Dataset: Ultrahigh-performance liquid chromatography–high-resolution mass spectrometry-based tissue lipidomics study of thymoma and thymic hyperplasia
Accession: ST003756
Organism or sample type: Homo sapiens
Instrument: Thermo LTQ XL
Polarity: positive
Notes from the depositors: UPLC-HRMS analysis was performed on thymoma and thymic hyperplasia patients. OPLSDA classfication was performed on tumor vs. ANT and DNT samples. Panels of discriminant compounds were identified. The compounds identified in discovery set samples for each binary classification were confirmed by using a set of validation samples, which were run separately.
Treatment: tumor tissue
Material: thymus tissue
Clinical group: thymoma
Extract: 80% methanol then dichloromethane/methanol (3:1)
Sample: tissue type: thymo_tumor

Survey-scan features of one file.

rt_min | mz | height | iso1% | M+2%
8.87 | 166.130 | 1.5e4 | - | -
8.87 | 734.350 | 1.4e4 | 131 | -
8.87 | 735.500 | 1.3e4 | - | -
8.87 | 734.845 | 1.3e4 | - | -
8.87 | 760.962 | 1.3e4 | - | -
8.87 | 186.976 | 9.4e3 | - | -
8.87 | 824.612 | 8.5e3 | - | -
8.87 | 801.567 | 7.7e3 | - | -
8.88 | 760.452 | 3.6e4 | - | -
8.88 | 760.433 | 3.5e4 | 52 | -
8.88 | 734.705 | 2.8e4 | - | -
8.88 | 876.550 | 2.0e4 | 61 | -
8.88 | 198.695 | 1.9e4 | - | -
8.88 | 760.366 | 1.9e4 | 75 | -
8.88 | 761.722 | 1.8e4 | 47 | -
8.88 | 198.693 | 1.5e4 | - | -
8.88 | 734.777 | 1.5e4 | - | -
8.88 | 760.298 | 1.3e4 | - | -
8.88 | 198.697 | 1.1e4 | - | -
8.88 | 818.566 | 1.1e4 | - | -
8.88 | 761.025 | 9.6e3 | - | -
8.88 | 196.738 | 9.3e3 | - | -
8.88 | 1149.343 | 8.9e3 | - | -
8.88 | 761.184 | 8.9e3 | - | -
8.88 | 765.595 | 7.2e3 | - | -
8.88 | 1142.255 | 7.1e3 | - | -
8.88 | 182.904 | 5.9e3 | - | -
8.90 | 762.557 | 3.0e4 | - | -
8.90 | 761.661 | 2.5e4 | - | -
8.90 | 760.374 | 2.3e4 | 59 | -
8.90 | 731.578 | 2.3e4 | 50 | -
8.90 | 760.276 | 2.0e4 | 52 | -
8.90 | 1162.844 | 1.7e4 | - | -
8.90 | 798.538 | 1.5e4 | - | -
8.90 | 618.177 | 1.4e4 | - | -
8.90 | 169.021 | 1.3e4 | - | -
8.90 | 760.163 | 7.6e3 | - | -
8.90 | 754.531 | 7.0e3 | - | -
8.90 | 190.797 | 6.4e3 | - | -
8.91 | 761.521 | 4.4e4 | - | -
8.91 | 734.665 | 2.7e4 | - | -
8.91 | 273.493 | 2.5e4 | - | -
8.91 | 760.850 | 1.6e4 | 82 | -
8.91 | 760.336 | 1.4e4 | - | -
8.91 | 761.326 | 1.0e4 | - | -
8.91 | 761.258 | 9.6e3 | - | -
8.91 | 761.143 | 8.7e3 | - | -
8.93 | 760.670 | 5.5e4 | 35 | -
8.93 | 760.461 | 4.2e4 | - | -
8.93 | 760.799 | 2.8e4 | 54 | -
8.93 | 761.476 | 2.5e4 | - | -
8.93 | 760.951 | 1.6e4 | 75 | -
8.93 | 761.046 | 1.1e4 | - | -
8.93 | 761.015 | 1.1e4 | - | -
8.93 | 762.688 | 1.1e4 | - | -
8.93 | 760.192 | 8.4e3 | - | -
8.93 | 111.091 | 7.8e3 | - | -
8.93 | 1111.628 | 7.1e3 | - | -
8.94 | 196.816 | 4.0e4 | - | -
8.94 | 283.741 | 3.3e4 | - | -
8.94 | 198.703 | 2.5e4 | - | -
8.94 | 190.399 | 2.4e4 | - | -
8.94 | 760.880 | 2.3e4 | 63 | -
8.94 | 168.909 | 1.7e4 | - | -
8.94 | 760.865 | 1.6e4 | 69 | -
8.94 | 761.170 | 1.4e4 | 139 | -
8.94 | 760.968 | 1.2e4 | - | -
8.94 | 760.244 | 1.2e4 | - | -
8.94 | 761.095 | 1.2e4 | - | -
8.94 | 198.710 | 1.0e4 | - | -
8.94 | 766.351 | 9.2e3 | - | -
8.94 | 198.712 | 9.1e3 | - | -
8.96 | 768.549 | 4.9e4 | 48 | -
8.96 | 190.274 | 1.8e4 | - | -
8.96 | 760.328 | 1.6e4 | 143 | -
8.96 | 756.559 | 1.2e4 | - | -
8.96 | 761.007 | 1.2e4 | - | -
8.96 | 761.194 | 1.0e4 | - | -
8.96 | 760.148 | 9.3e3 | - | -
8.96 | 241.477 | 8.9e3 | - | -
8.96 | 786.650 | 8.5e3 | - | -
8.96 | 771.573 | 7.3e3 | 125 | -
8.96 | 154.545 | 6.8e3 | - | -
8.97 | 190.148 | 4.8e4 | 14 | -
8.97 | 761.462 | 2.3e4 | - | -
8.97 | 760.350 | 2.2e4 | 173 | -
8.97 | 760.929 | 1.7e4 | 104 | -
8.97 | 760.940 | 1.7e4 | 72 | -
8.97 | 761.395 | 1.5e4 | 119 | -
8.97 | 760.900 | 1.4e4 | 107 | -
8.97 | 759.584 | 1.3e4 | - | -
8.97 | 760.229 | 1.3e4 | - | -
8.97 | 760.983 | 1.3e4 | - | -
8.97 | 761.213 | 1.1e4 | - | -
8.97 | 761.223 | 1.0e4 | - | -
8.97 | 196.821 | 9.9e3 | - | -
8.97 | 761.836 | 8.8e3 | - | -
8.97 | 315.398 | 8.3e3 | - | -
8.97 | 766.713 | 8.1e3 | - | -
8.97 | 760.127 | 7.6e3 | - | -
